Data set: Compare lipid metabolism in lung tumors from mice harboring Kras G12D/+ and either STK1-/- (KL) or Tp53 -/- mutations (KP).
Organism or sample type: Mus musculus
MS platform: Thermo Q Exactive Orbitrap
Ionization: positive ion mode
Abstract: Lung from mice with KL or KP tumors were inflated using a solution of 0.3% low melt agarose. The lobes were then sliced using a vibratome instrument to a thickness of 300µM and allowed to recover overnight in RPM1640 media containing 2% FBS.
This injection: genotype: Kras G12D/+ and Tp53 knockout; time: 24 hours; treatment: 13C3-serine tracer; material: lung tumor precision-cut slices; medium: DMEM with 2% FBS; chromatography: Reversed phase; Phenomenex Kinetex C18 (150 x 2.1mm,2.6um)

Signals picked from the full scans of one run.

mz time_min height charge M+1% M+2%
1444.035 11.64 2.5e6 1 89 51
812.522 11.64 2.2e6 - - -
814.983 11.64 2.2e6 2 90 -
536.165 11.64 1.5e6 - - -
1264.833 11.64 1.4e6 - - -
860.313 11.64 9.6e5 - - -
747.562 11.64 7.6e5 - - -
1450.083 11.64 3.9e6 1 86 51
720.494 11.64 3.7e6 1 55 -
512.197 11.64 2.3e6 - - -
888.013 11.64 2.1e6 2 110 -
1494.052 11.64 1.2e6 1 97 -
842.572 11.64 1.0e6 - - -
1263.830 11.64 1.0e6 - - -
1396.071 11.64 8.4e5 - - -
801.976 11.64 8.2e5 - - -
765.585 11.64 8.0e5 - - -
845.741 11.64 5.3e5 - - -
1483.094 11.65 1.6e6 1 96 48
880.773 11.65 8.5e5 - - -
1775.017 11.65 8.3e5 - - -
799.545 11.65 7.5e5 - - -
1628.960 11.65 7.4e5 1 131 -
749.550 11.65 7.0e5 - - -
576.506 11.65 6.2e5 - - -
641.302 11.66 3.2e6 1 28 -
839.556 11.66 3.2e6 - - -
817.568 11.66 3.1e6 - - -
880.584 11.66 1.7e6 1 66 -
765.561 11.66 1.5e6 - - -
726.506 11.66 1.2e6 1 67 -
686.555 11.66 7.8e5 - - -
825.693 11.66 7.7e5 - - -
828.551 11.66 7.1e5 - - -
1499.096 11.66 5.2e5 - - -
777.563 11.67 4.5e6 1 47 11
657.234 11.67 3.7e6 1 38 -
1496.090 11.67 1.8e6 1 68 -
905.817 11.67 1.1e6 - - -
1402.027 11.67 7.8e5 - - -
1588.125 11.67 7.6e5 - - -
831.591 11.67 7.4e5 - - -
864.571 11.67 5.2e5 - - -
834.584 11.68 3.6e6 1 43 -
736.583 11.68 3.6e6 1 65 -
818.570 11.68 2.9e6 - - -
972.733 11.68 1.9e6 1 66 -
702.506 11.68 1.4e6 - - -
889.016 11.68 1.1e6 - - -
748.547 11.68 9.3e5 - - -
542.540 11.68 9.3e5 - - -
523.472 11.68 9.2e5 - - -
953.826 11.68 8.5e5 - - -
802.594 11.68 8.4e5 - - -
871.756 11.68 8.1e5 - - -
970.784 11.68 7.1e5 1 81 -
714.541 11.69 3.0e6 1 48 -
678.543 11.69 1.4e6 1 58 -
524.530 11.69 1.3e6 - - -
1563.117 11.69 1.2e6 - - -
640.587 11.69 1.0e6 - - -
1470.051 11.69 1.0e6 1 103 -
1500.099 11.69 9.2e5 - - -
951.819 11.69 7.8e5 - - -
884.804 11.69 6.7e5 - - -
763.509 11.69 6.6e5 - - -
863.564 11.69 5.5e5 - - -
716.558 11.70 3.7e6 1 51 -
631.565 11.70 3.5e6 1 47 -
908.621 11.70 2.3e6 1 59 -
1477.101 11.70 1.4e6 - - -
858.586 11.70 9.2e5 - - -
771.513 11.70 8.0e5 - - -
1509.108 11.70 7.5e5 1 133 -
1518.126 11.70 7.3e5 - - -
536.503 11.71 4.4e6 1 34 -
1435.120 11.71 2.8e6 1 90 -
891.594 11.71 1.6e6 1 60 -
672.494 11.71 1.5e6 - - -
826.557 11.71 8.8e5 - - -
1470.192 11.71 8.4e5 - - -
599.503 11.71 6.6e5 - - -
1472.064 11.71 1.8e6 1 66 -
1428.044 11.71 1.3e6 1 100 -
1547.103 11.71 1.1e6 - - -
1447.052 11.71 8.7e5 - - -
1449.106 11.71 7.7e5 - - -
1476.096 11.73 1.5e6 - - -
791.601 11.73 8.7e5 - - -
1462.137 11.73 8.4e5 - - -
698.512 11.74 3.1e6 - - -
770.509 11.74 1.9e6 - - -
1545.091 11.75 1.3e6 - - -
1589.132 11.75 8.2e5 - - -
1109.316 11.76 1.1e6 - - -
702.586 11.77 1.7e6 - - -
704.594 11.77 1.2e6 - - -
699.514 11.77 1.1e6 - - -
856.584 11.77 2.8e6 1 49 -
771.571 11.77 2.2e6 - - -
